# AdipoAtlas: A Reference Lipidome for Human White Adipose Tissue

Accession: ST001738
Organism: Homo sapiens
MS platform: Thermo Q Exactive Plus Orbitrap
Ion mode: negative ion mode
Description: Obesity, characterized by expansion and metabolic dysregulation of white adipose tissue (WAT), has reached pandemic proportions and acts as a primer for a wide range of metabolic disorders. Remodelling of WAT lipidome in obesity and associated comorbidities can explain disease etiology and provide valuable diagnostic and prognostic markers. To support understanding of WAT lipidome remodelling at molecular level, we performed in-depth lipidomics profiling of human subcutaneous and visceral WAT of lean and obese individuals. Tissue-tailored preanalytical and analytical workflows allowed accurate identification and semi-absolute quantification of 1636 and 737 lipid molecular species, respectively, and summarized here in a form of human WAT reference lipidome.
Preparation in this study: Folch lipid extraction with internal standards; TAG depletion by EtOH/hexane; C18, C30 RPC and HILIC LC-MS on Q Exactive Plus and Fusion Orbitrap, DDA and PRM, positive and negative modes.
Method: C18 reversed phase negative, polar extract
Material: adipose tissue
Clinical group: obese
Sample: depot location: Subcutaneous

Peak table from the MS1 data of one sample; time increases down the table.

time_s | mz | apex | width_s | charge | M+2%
1654 | 376.894 | 8.7e4 | 9 | - | -
1654 | 898.750 | 7.2e4 | 6 | - | -
1654 | 514.772 | 6.2e4 | 9 | - | -
1654 | 174.951 | 6.1e4 | 5 | - | -
1654 | 644.730 | 4.8e4 | 8 | - | -
1654 | 1034.663 | 4.6e4 | 8 | - | -
1654 | 1028.707 | 4.3e4 | 5 | - | -
1654 | 704.797 | 4.1e4 | 8 | - | -
1654 | 966.736 | 3.7e4 | 6 | - | -
1654 | 784.765 | 3.5e4 | 5 | - | -
1654 | 712.717 | 3.2e4 | 11 | - | -
1654 | 616.803 | 3.2e4 | 5 | - | -
1654 | 418.894 | 3.4e5 | 8 | 1 | -
1654 | 378.858 | 2.7e5 | 11 | - | -
1654 | 244.790 | 2.6e5 | 15 | - | -
1654 | 187.839 | 1.1e5 | 15 | - | -
1654 | 904.706 | 6.9e4 | 4 | - | -
1654 | 296.882 | 6.7e4 | 7 | - | -
1654 | 636.810 | 6.2e4 | 8 | - | -
1654 | 396.863 | 5.5e4 | 9 | - | -
1654 | 384.814 | 4.6e4 | 9 | - | -
1654 | 212.882 | 4.3e4 | 5 | - | -
1654 | 746.797 | 4.2e4 | 5 | - | -
1654 | 389.891 | 3.8e4 | 10 | - | -
1655 | 632.817 | 7.1e5 | 8 | 1 | -
1655 | 142.896 | 3.8e5 | 13 | - | -
1655 | 638.774 | 2.2e5 | 9 | - | -
1655 | 174.952 | 1.6e5 | 5 | - | -
1655 | 836.719 | 1.1e5 | 8 | - | -
1655 | 338.693 | 9.3e4 | 17 | - | -
1655 | 300.697 | 8.6e4 | 19 | - | -
1655 | 548.816 | 8.3e4 | 13 | - | -
1655 | 966.677 | 5.8e4 | 7 | - | -
1655 | 550.814 | 4.6e4 | 11 | - | -
1655 | 146.923 | 4.4e4 | 15 | - | -
1655 | 703.782 | 3.4e4 | 5 | - | -
1655 | 446.785 | 3.2e4 | 7 | - | -
1655 | 200.800 | 1.1e6 | 17 | - | -
1655 | 242.793 | 4.3e5 | 23 | - | -
1655 | 508.815 | 2.9e5 | 10 | 1 | -
1655 | 830.763 | 1.8e5 | 7 | 1 | -
1655 | 174.960 | 1.4e5 | 13 | - | -
1655 | 344.686 | 9.6e4 | 10 | - | -
1655 | 189.838 | 9.0e4 | 13 | - | -
1655 | 678.774 | 7.8e4 | 11 | - | -
1655 | 960.720 | 7.5e4 | 7 | - | -
1655 | 182.946 | 5.8e4 | 10 | - | -
1655 | 492.830 | 5.1e4 | 9 | - | -
1655 | 204.796 | 5.1e4 | 11 | - | -
1655 | 388.875 | 4.8e4 | 10 | - | -
1655 | 765.783 | 4.8e4 | 5 | - | -
1655 | 796.768 | 4.5e4 | 5 | - | -
1655 | 1090.677 | 4.4e4 | 5 | - | -
1655 | 650.790 | 3.7e4 | 7 | - | -
1655 | 519.849 | 3.2e4 | 3 | - | -
1655 | 346.684 | 3.1e4 | 9 | - | -
1656 | 310.870 | 4.0e5 | 11 | - | -
1656 | 308.907 | 3.2e5 | 10 | - | -
1656 | 144.895 | 1.7e5 | 59 | - | -
1656 | 342.689 | 1.5e5 | 15 | - | -
1656 | 373.905 | 1.4e5 | 8 | - | -
1656 | 322.887 | 1.2e5 | 10 | - | -
1656 | 768.731 | 1.1e5 | 8 | - | -
1656 | 518.833 | 7.4e4 | 8 | - | -
1656 | 323.885 | 7.3e4 | 10 | - | -
1656 | 246.788 | 6.9e4 | 13 | - | -
1656 | 420.892 | 5.7e4 | 7 | - | -
1656 | 452.844 | 5.2e4 | 10 | - | -
1656 | 716.778 | 4.8e4 | 7 | - | -
1656 | 520.832 | 4.6e4 | 8 | - | -
1656 | 680.772 | 4.5e4 | 7 | - | -
1656 | 1022.690 | 4.4e4 | 6 | - | -
1656 | 348.940 | 4.1e4 | 9 | - | -
1656 | 695.791 | 4.0e4 | 5 | - | -
1656 | 319.889 | 3.7e4 | 8 | - | -
1656 | 144.904 | 3.7e4 | 12 | - | -
1656 | 594.813 | 3.6e4 | 15 | - | -
1656 | 243.856 | 3.6e4 | 12 | - | -
1656 | 731.790 | 3.6e4 | 6 | - | -
1656 | 724.770 | 3.3e4 | 8 | - | -
1656 | 216.863 | 4.7e5 | 4 | - | -
1656 | 440.828 | 2.9e5 | 9 | - | -
1656 | 762.775 | 2.3e5 | 8 | 1 | -
1656 | 610.786 | 2.1e5 | 10 | - | -
1656 | 570.786 | 2.0e5 | 8 | - | -
1656 | 298.699 | 1.8e5 | 13 | - | -
1656 | 321.904 | 1.4e5 | 10 | - | -
1656 | 438.864 | 1.3e5 | 9 | - | -
1656 | 294.703 | 1.2e5 | 16 | - | -
1656 | 892.733 | 1.2e5 | 7 | 1 | -
1656 | 612.784 | 1.0e5 | 11 | - | -
1656 | 740.744 | 9.4e4 | 9 | - | -
1656 | 312.903 | 8.2e4 | 10 | - | -
1656 | 221.025 | 7.2e4 | 23 | - | -
1656 | 368.851 | 7.1e4 | 9 | - | -
1656 | 666.810 | 5.7e4 | 6 | - | -
1656 | 648.791 | 4.8e4 | 9 | - | -
1656 | 192.929 | 4.7e4 | 17 | - | -
1656 | 314.900 | 4.6e4 | 12 | - | -
1656 | 390.874 | 4.6e4 | 7 | - | -
